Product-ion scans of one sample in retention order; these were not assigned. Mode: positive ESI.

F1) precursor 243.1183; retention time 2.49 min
86.066 1000 / 84.014 225 / 132.076 154 / 84.051 96 / 197.108 51 / 241.122 46 / 133.082 45 / 135.055 43 / 226.136 37 / 129.078 37 / 132.040 33 / 123.054 32

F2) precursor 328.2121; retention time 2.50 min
229.138 1000 / 214.090 782 / 70.034 412 / 284.150 403 / 86.066 353 / 110.045 316 / 129.076 287 / 196.076 205 / 280.140 196 / 262.129 154 / 72.049 150 / 215.121 145 / 84.050 142 / 183.128 133 / 263.133 131 / 168.078 123 / 154.071 112 / 166.068 111

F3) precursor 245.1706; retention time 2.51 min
86.067 1000 / 158.095 231 / 226.138 204 / 140.083 152 / 132.076 60 / 87.070 43

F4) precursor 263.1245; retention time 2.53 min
120.054 1000 / 116.044 320 / 121.060 106 / 128.045 101 / 103.028 99 / 263.123 66 / 70.033 64 / 91.023 54 / 245.112 49 / 82.035 48 / 86.067 48 / 110.043 47 / 199.104 46 / 135.030 44 / 129.079 44 / 84.051 38 / 215.100 36 / 144.970 36

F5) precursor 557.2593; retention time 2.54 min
425.211 1000 / 319.097 881 / 280.048 598 / 557.258 560 / 407.201 463 / 426.216 315 / 262.036 307 / 318.113 276 / 408.189 271 / 337.108 240 / 320.100 177 / 172.124 165 / 390.176 123 / 336.124 118 / 281.053 110 / 254.066 108 / 539.247 92 / 155.095 74

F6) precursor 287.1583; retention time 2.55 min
174.067 1000 / 181.113 787 / 153.115 491 / 182.097 478 / 128.057 386 / 86.030 321 / 228.106 259 / 86.067 252 / 146.094 243 / 227.123 231 / 111.028 217 / 114.029 178 / 120.053 164 / 287.158 162 / 110.044 137 / 126.030 133 / 129.077 132 / 115.060 114

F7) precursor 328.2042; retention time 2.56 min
215.121 1000 / 70.032 245 / 169.112 208 / 214.090 186 / 86.066 180 / 229.137 100 / 216.124 95 / 129.077 78 / 328.200 69 / 120.055 50 / 310.190 48 / 196.080 47 / 84.050 43 / 186.093 42 / 110.045 39 / 262.132 37 / 183.128 35 / 280.139 34

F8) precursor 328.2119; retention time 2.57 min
215.122 1000 / 70.033 362 / 86.066 236 / 169.113 157 / 120.054 93 / 216.122 91 / 183.129 79 / 185.145 61 / 129.075 51 / 84.052 51 / 110.044 48 / 214.096 43 / 262.132 43 / 71.037 39 / 128.047 36 / 187.053 32 / 195.069 31

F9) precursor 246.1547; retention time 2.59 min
86.030 1000 / 132.041 911 / 88.010 516 / 104.042 203 / 102.027 198 / 114.029 73 / 74.029 62 / 133.044 51 / 87.033 36 / 69.997 35

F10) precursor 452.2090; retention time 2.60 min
320.161 1000 / 276.132 569 / 136.038 268 / 321.164 196 / 452.208 133 / 277.135 101 / 258.121 54

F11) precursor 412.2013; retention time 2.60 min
296.148 1000 / 278.137 658 / 297.152 207 / 112.024 194 / 279.140 149 / 169.112 99 / 197.110 72 / 138.005 69 / 129.076 65 / 234.108 64 / 70.032 53 / 412.198 49 / 260.126 44 / 116.044 36 / 86.067 36 / 110.044 35 / 201.103 32 / 298.154 30

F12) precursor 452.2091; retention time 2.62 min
320.160 1000 / 276.132 711 / 136.038 340 / 321.163 191 / 452.208 130 / 318.145 116 / 277.135 116 / 258.121 70 / 123.055 38

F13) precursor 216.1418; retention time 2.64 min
102.027 1000 / 74.028 560 / 159.056 182 / 158.043 125 / 115.029 111 / 130.041 99 / 95.020 98 / 137.002 83 / 142.040 83 / 170.132 83 / 170.036 67 / 199.014 67 / 131.061 66 / 103.030 61 / 70.032 58 / 84.931 55 / 160.066 55 / 109.039 54

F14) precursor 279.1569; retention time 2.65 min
86.066 1000 / 120.055 528 / 166.064 151 / 158.037 116 / 69.037 90 / 146.037 50 / 173.050 48 / 174.035 43 / 121.059 40 / 87.070 37 / 202.031 34

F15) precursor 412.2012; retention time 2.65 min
296.148 1000 / 278.137 827 / 279.140 150 / 297.151 139 / 112.024 126 / 138.006 54 / 171.128 37 / 248.112 37 / 123.055 34 / 234.108 32 / 252.121 31

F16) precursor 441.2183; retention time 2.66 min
193.030 1000 / 86.067 654 / 259.115 382 / 230.122 379 / 229.138 378 / 169.113 360 / 213.105 340 / 129.077 323 / 157.112 281 / 70.033 271 / 439.209 234 / 120.055 228 / 186.102 223 / 243.158 217 / 164.086 216 / 185.108 204 / 357.173 203 / 194.033 193

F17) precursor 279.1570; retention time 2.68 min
86.066 1000 / 120.055 968 / 277.141 321 / 259.130 287 / 166.064 151 / 84.013 113 / 121.058 107 / 69.038 92 / 157.054 76 / 260.133 58 / 110.044 58 / 231.137 56 / 103.026 51 / 213.119 50 / 107.031 44 / 241.117 43 / 87.070 42 / 133.051 40

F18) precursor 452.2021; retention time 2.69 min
145.037 1000 / 120.055 582 / 450.226 541 / 320.161 533 / 86.067 531 / 99.027 444 / 262.150 440 / 129.077 429 / 199.052 376 / 229.137 359 / 136.038 333 / 110.044 331 / 137.022 311 / 70.034 292 / 153.044 272 / 276.132 264 / 116.043 261 / 249.092 238

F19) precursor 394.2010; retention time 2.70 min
262.152 1000 / 136.038 222 / 263.155 166 / 394.200 43 / 127.086 38

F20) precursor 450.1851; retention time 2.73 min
145.037 1000 / 177.012 872 / 130.025 815 / 199.052 490 / 99.027 408 / 195.024 299 / 153.043 278 / 177.997 223 / 181.041 210 / 288.052 150 / 256.078 132 / 127.025 124 / 131.022 110 / 306.063 97 / 231.027 90 / 84.014 83 / 274.089 80 / 175.058 75

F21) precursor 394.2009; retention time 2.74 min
262.152 1000 / 136.038 211 / 263.154 171 / 120.055 58 / 394.204 44 / 127.086 33

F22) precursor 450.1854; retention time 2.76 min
145.037 1000 / 130.025 898 / 177.012 887 / 199.053 506 / 99.027 436 / 153.043 292 / 195.024 283 / 177.997 259 / 181.040 151 / 288.051 145 / 131.022 128 / 127.025 119 / 306.063 93 / 146.041 91 / 256.078 90 / 84.014 90 / 231.027 89 / 159.985 74

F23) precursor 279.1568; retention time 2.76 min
120.055 1000 / 86.067 491 / 166.065 122 / 103.027 76 / 121.058 64

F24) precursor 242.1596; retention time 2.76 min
128.045 1000 / 100.047 771 / 86.066 156 / 84.051 125 / 146.094 105 / 70.034 98 / 110.044 70 / 129.077 70 / 72.049 65 / 130.062 39 / 129.050 31 / 101.051 30

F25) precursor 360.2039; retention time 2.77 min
201.105 1000 / 86.067 609 / 156.080 362 / 200.063 244 / 141.079 238 / 215.121 233 / 120.054 173 / 183.094 173 / 128.082 172 / 143.094 165 / 84.051 150 / 155.095 133 / 70.033 105 / 132.077 99 / 116.044 97 / 145.038 93 / 129.078 77 / 198.165 75

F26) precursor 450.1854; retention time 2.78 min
130.025 1000 / 145.037 859 / 177.012 835 / 99.027 560 / 199.053 485 / 153.044 297 / 195.025 233 / 177.997 204 / 120.055 195 / 127.025 160 / 181.040 151 / 70.033 128 / 84.015 121 / 110.044 119 / 166.064 112 / 131.025 111 / 86.066 111 / 231.030 102

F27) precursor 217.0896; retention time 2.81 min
155.047 1000 / 111.017 742 / 83.018 419 / 173.060 409 / 127.050 221 / 101.032 204 / 113.033 198 / 99.015 73 / 137.035 65 / 129.029 61 / 156.051 45 / 112.020 38 / 84.023 35 / 217.088 31

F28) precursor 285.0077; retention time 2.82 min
108.017 1000 / 155.989 700 / 92.021 655 / 129.991 132 / 130.062 89 / 109.021 61 / 129.076 49 / 110.035 45 / 156.992 44 / 131.989 43 / 174.093 40 / 65.007 32 / 120.030 31

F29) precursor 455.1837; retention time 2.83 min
239.072 1000 / 86.066 186 / 262.065 146 / 229.137 125 / 240.078 122 / 453.208 114 / 70.034 113 / 215.121 100 / 120.055 90 / 452.226 89 / 110.044 85 / 201.104 81 / 229.106 71 / 129.076 71 / 84.015 70 / 136.039 70 / 453.255 61 / 155.060 55

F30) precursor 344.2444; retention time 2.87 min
86.066 1000 / 185.145 399 / 288.113 398 / 120.054 260 / 131.987 253 / 102.027 237 / 129.077 218 / 72.049 158 / 229.137 133 / 201.067 129 / 132.077 118 / 168.081 110 / 90.025 102 / 213.141 98 / 218.171 91 / 84.051 89 / 167.061 89 / 199.161 87

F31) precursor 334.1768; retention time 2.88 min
302.149 1000 / 334.178 936 / 284.137 454 / 152.034 388 / 86.066 371 / 136.037 278 / 143.094 263 / 178.051 256 / 123.055 242 / 332.176 207 / 292.131 205 / 256.102 169 / 149.072 167 / 318.142 162 / 120.055 158 / 131.059 145 / 300.134 144 / 149.046 139

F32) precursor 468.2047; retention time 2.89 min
336.156 1000 / 292.128 336 / 318.145 319 / 152.034 244 / 337.159 208 / 274.117 204 / 300.133 118 / 256.105 88 / 123.055 78 / 293.130 71 / 319.148 67 / 178.015 38 / 275.120 35

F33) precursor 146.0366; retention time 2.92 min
91.025 1000 / 118.039 640 / 117.031 580 / 119.040 87 / 92.029 75 / 89.009 60 / 65.006 53 / 90.018 43 / 121.992 38 / 113.005 34

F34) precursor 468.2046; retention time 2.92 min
336.157 1000 / 318.143 308 / 292.128 292 / 152.035 245 / 131.021 242 / 334.175 212 / 274.117 184 / 193.008 168 / 116.044 134 / 86.066 129 / 337.160 127 / 300.133 125 / 256.105 122 / 466.252 121 / 197.111 120 / 120.054 119 / 290.148 112 / 465.261 105

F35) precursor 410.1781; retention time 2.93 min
159.062 1000 / 277.141 597 / 259.130 320 / 200.019 214 / 278.144 156 / 86.067 128 / 120.053 118 / 408.230 115 / 160.064 103 / 248.042 98 / 110.042 89 / 157.111 87 / 231.132 76 / 229.139 68 / 161.075 65 / 136.051 65 / 146.001 61 / 213.118 59

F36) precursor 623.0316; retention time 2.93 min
623.031 1000 / 540.003 745 / 477.986 257 / 558.014 231 / 475.989 167 / 393.964 145 / 415.966 117 / 455.981 104 / 413.970 96 / 541.005 83 / 331.942 79 / 351.949 60 / 289.931 49 / 457.979 38 / 333.941 35 / 478.980 34

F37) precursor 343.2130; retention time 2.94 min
229.101 1000 / 196.150 413 / 70.033 340 / 312.180 285 / 132.041 217 / 243.155 132 / 86.067 102 / 158.095 101 / 229.136 98 / 230.105 78 / 313.185 71 / 242.124 62 / 165.082 58 / 82.035 56 / 185.145 54 / 140.083 49 / 341.189 49 / 129.077 48

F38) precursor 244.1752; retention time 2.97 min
84.051 1000 / 102.063 629 / 130.061 394 / 159.063 68 / 72.049 49 / 85.054 39 / 198.167 37 / 82.035 37

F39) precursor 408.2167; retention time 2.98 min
276.168 1000 / 141.103 865 / 277.171 167 / 408.217 117 / 142.107 94 / 109.074 84 / 244.140 60

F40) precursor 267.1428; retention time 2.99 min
267.142 1000 / 121.039 617 / 149.037 154 / 220.115 117 / 136.037 101 / 160.092 79 / 91.024 62 / 122.041 59 / 105.041 57 / 132.058 53 / 93.040 50 / 249.127 47 / 119.059 47 / 105.014 45 / 221.125 44 / 237.142 44 / 147.056 43 / 249.094 42

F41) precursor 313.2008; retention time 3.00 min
199.089 1000 / 128.046 452 / 196.152 389 / 170.133 327 / 70.033 306 / 156.116 301 / 248.094 200 / 266.108 118 / 200.091 102 / 218.100 101 / 294.103 88 / 102.027 87 / 236.095 75 / 201.094 69 / 120.055 61 / 185.075 60 / 231.084 56 / 86.066 54

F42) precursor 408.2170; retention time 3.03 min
141.104 1000 / 276.170 979 / 408.213 139 / 259.130 135 / 109.074 126 / 227.121 120 / 120.054 105 / 277.173 101 / 277.143 94 / 98.069 88 / 244.143 84 / 142.107 81 / 298.163 78 / 391.195 72 / 86.066 55 / 212.183 53 / 299.173 52 / 406.213 51

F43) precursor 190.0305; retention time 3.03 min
128.024 1000 / 146.037 273 / 129.022 194

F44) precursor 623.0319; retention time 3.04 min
623.032 1000 / 540.004 922 / 477.986 332 / 558.015 256 / 475.988 165 / 455.981 141 / 393.962 134 / 413.969 115 / 415.965 91 / 331.943 89 / 541.006 83 / 457.978 69 / 351.950 65 / 229.139 54 / 289.932 49

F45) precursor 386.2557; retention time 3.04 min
141.104 1000 / 112.024 730 / 252.156 422 / 120.055 112 / 109.074 97 / 212.183 83 / 86.066 79 / 114.029 77 / 142.108 75 / 324.204 64 / 128.044 61 / 208.044 60 / 368.228 58 / 170.133 57 / 159.072 56 / 141.066 55 / 118.990 53 / 199.050 51

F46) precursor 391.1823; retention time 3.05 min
118.990 1000 / 114.029 343 / 130.025 343 / 142.026 285 / 148.019 255 / 84.014 164 / 141.104 103 / 277.072 100 / 136.019 72 / 248.043 64 / 276.168 61 / 210.129 59 / 202.035 52 / 119.993 40 / 346.155 33 / 96.016 33 / 231.062 31

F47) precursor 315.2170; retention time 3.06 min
198.166 1000 / 84.050 630 / 72.048 519 / 201.105 382 / 251.123 129 / 102.026 88 / 199.171 88 / 189.104 62 / 121.073 53 / 119.061 52 / 120.054 51 / 202.068 47 / 146.094 45 / 159.068 43 / 86.065 40 / 95.056 40 / 110.045 40 / 252.128 37

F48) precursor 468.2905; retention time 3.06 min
424.263 1000 / 468.290 626 / 425.267 282 / 436.230 200 / 466.268 88 / 465.245 87 / 86.068 83 / 426.252 77 / 284.174 72 / 437.232 71 / 450.279 65 / 70.033 57 / 229.139 56 / 280.139 52 / 406.251 51 / 120.054 50 / 194.100 50 / 262.125 46

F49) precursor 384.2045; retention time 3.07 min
141.103 1000 / 112.024 665 / 252.155 416 / 109.074 114 / 142.107 106 / 253.159 60 / 382.182 59 / 220.128 58 / 297.158 48 / 384.205 41 / 170.133 39 / 128.046 38

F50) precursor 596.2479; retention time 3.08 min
208.043 1000 / 159.062 876 / 238.055 790 / 287.130 376 / 130.025 294 / 512.203 287 / 256.067 243 / 179.028 233 / 164.049 181 / 226.055 172 / 274.080 158 / 305.142 153 / 245.044 135 / 202.107 131 / 162.000 131 / 97.000 122 / 209.044 117 / 288.118 109

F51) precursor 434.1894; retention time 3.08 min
159.062 1000 / 287.130 292 / 179.028 268 / 162.000 250 / 202.108 193 / 127.086 152 / 359.154 114 / 160.065 99 / 233.043 87 / 75.990 54 / 130.025 50 / 99.052 47 / 288.131 46 / 143.988 44 / 161.059 43 / 129.041 40 / 109.074 36 / 115.990 36

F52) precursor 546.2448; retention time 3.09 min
392.235 1000 / 546.245 275 / 393.239 220 / 374.225 180 / 454.196 80 / 472.206 68 / 159.067 59 / 86.067 53 / 132.076 51 / 544.305 47 / 120.055 46 / 110.043 44 / 199.164 44 / 528.233 44 / 356.209 43 / 544.262 35 / 346.032 32 / 473.207 32

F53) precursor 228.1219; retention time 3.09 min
185.064 1000 / 228.122 706 / 184.055 121 / 186.069 102 / 156.058 47 / 105.042 33

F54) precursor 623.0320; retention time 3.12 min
623.032 1000 / 540.004 804 / 477.986 311 / 558.016 249 / 475.990 163 / 393.964 159 / 455.983 140 / 415.968 99 / 331.943 93 / 413.973 86 / 541.009 78 / 351.952 51 / 289.931 47 / 457.980 45 / 269.925 44

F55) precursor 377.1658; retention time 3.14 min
159.062 1000 / 122.001 197 / 127.086 157 / 188.019 98 / 84.014 94 / 160.065 84 / 130.025 65 / 142.008 63 / 109.075 49 / 161.059 38 / 248.117 34 / 194.064 31

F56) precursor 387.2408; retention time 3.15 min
298.167 1000 / 136.015 966 / 168.059 397 / 86.067 395 / 212.184 379 / 199.052 366 / 108.018 350 / 217.065 301 / 98.068 292 / 297.163 281 / 169.066 265 / 139.993 260 / 160.038 259 / 170.075 239 / 215.032 235 / 273.132 234 / 211.055 230 / 255.154 226

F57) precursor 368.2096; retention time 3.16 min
141.104 1000 / 112.024 710 / 252.156 314 / 109.074 126 / 142.107 90 / 220.127 58 / 253.159 40 / 113.026 32

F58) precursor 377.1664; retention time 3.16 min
159.062 1000 / 362.189 625 / 122.001 203 / 127.087 154 / 130.025 105 / 160.067 100 / 188.018 81 / 120.054 78 / 194.065 78 / 363.193 78 / 86.066 72 / 375.206 70 / 334.192 69 / 109.073 66 / 136.035 59 / 84.014 53 / 137.037 48 / 110.045 47

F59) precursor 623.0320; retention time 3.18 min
623.032 1000 / 540.003 795 / 477.985 353 / 558.015 288 / 475.989 167 / 455.982 141 / 393.963 130 / 415.968 128 / 413.970 116 / 541.008 88 / 331.945 77 / 289.932 62 / 478.977 55 / 351.950 49 / 373.952 43

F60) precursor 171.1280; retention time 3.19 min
72.012 1000 / 171.127 217 / 83.056 174 / 89.041 152 / 105.041 62 / 128.037 52 / 111.013 44 / 91.027 34 / 93.041 34 / 131.978 32 / 80.962 31 / 95.056 31 / 98.978 31 / 118.955 30

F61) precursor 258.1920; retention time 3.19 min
98.068 1000 / 116.080 703 / 144.078 632 / 88.009 213 / 212.182 91 / 171.127 66 / 99.072 65 / 86.066 62 / 69.037 54 / 145.081 36

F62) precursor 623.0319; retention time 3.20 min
623.031 1000 / 540.004 883 / 477.986 264 / 558.015 255 / 475.989 167 / 393.963 162 / 455.983 121 / 541.005 112 / 415.967 111 / 413.972 107 / 331.944 92 / 457.977 54 / 351.951 52 / 373.955 47 / 289.928 45

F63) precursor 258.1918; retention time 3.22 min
98.068 1000 / 116.081 737 / 144.078 418 / 88.010 269 / 91.024 102 / 159.060 100 / 242.143 96 / 117.083 91 / 171.129 91 / 69.038 77 / 117.044 69 / 212.186 69 / 244.159 63 / 95.055 58 / 149.071 58 / 136.044 55 / 199.125 53 / 175.092 50

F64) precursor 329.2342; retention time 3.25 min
270.193 1000 / 268.213 739 / 252.180 540 / 292.215 538 / 310.224 513 / 140.084 417 / 95.057 412 / 153.105 402 / 292.121 365 / 130.061 335 / 271.194 292 / 158.095 280 / 130.097 276 / 208.115 275 / 159.054 253 / 98.068 243 / 310.133 241 / 282.135 233

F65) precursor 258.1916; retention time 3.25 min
88.010 1000 / 98.068 136 / 144.079 131 / 116.082 116 / 212.181 69 / 89.013 62 / 196.150 33

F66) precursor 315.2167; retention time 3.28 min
130.061 1000 / 170.133 660 / 84.051 408 / 155.095 385 / 201.105 326 / 127.097 242 / 118.060 110 / 102.062 91 / 183.091 91 / 189.105 74 / 131.062 61 / 257.054 55 / 95.058 55 / 284.182 54 / 125.071 53 / 239.041 46 / 91.024 46 / 200.091 44

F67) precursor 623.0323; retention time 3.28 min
623.032 1000 / 540.004 790 / 477.984 294 / 558.014 243 / 475.989 202 / 423.181 189 / 393.962 158 / 455.983 140 / 541.005 90 / 424.184 88 / 425.177 81 / 415.961 74 / 413.969 72 / 331.944 59 / 621.351 50 / 439.157 48 / 289.929 48 / 351.950 48

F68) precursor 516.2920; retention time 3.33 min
472.264 1000 / 516.294 509 / 473.268 284 / 474.272 84 / 194.099 83 / 454.253 58 / 228.085 38 / 514.281 36 / 120.055 33 / 208.113 32

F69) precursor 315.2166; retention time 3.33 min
155.095 1000 / 98.068 514 / 144.078 388 / 156.115 233 / 201.104 214 / 132.077 136 / 127.097 109 / 243.077 99 / 86.067 95 / 87.026 82 / 143.095 77 / 145.081 67 / 107.059 66 / 121.073 57 / 168.118 55 / 81.040 51 / 225.066 50 / 93.039 49

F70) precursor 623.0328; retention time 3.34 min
623.032 1000 / 540.004 856 / 558.014 303 / 477.984 279 / 393.964 162 / 475.990 155 / 455.983 152 / 331.945 109 / 415.963 76 / 351.952 75 / 413.969 74 / 541.006 73 / 289.929 55 / 457.982 50 / 269.922 43 / 620.344 39

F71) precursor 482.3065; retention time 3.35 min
438.279 1000 / 482.307 567 / 439.283 294 / 194.098 85 / 440.290 58 / 480.290 54 / 420.268 48 / 298.187 40 / 479.266 39

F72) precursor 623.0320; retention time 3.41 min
623.032 1000 / 540.003 732 / 477.986 286 / 558.014 272 / 475.990 151 / 393.962 137 / 455.982 135 / 415.967 102 / 413.970 99 / 541.008 97 / 331.945 90 / 351.951 55 / 289.930 48 / 457.980 47 / 353.945 45 / 620.348 39 / 621.335 38

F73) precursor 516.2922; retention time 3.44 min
472.265 1000 / 516.294 548 / 473.268 321 / 474.276 95 / 454.251 66 / 513.259 65 / 194.099 65 / 514.265 59 / 322.191 42 / 514.310 36

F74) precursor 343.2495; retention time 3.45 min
144.078 1000 / 231.117 389 / 185.109 375 / 88.010 371 / 98.068 235 / 157.111 213 / 186.128 157 / 132.076 144 / 172.114 139 / 72.013 83 / 173.111 80 / 213.107 70 / 198.166 70 / 245.096 70 / 341.211 66 / 263.109 65 / 128.082 60 / 116.080 50

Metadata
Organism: Cortinarius anomalus
MS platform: impact HD
Extract: methanol
Setting: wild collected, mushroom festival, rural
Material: mushroom fruiting body tissue
Title: Mount Pisgah Mushrooms 2019 Samples
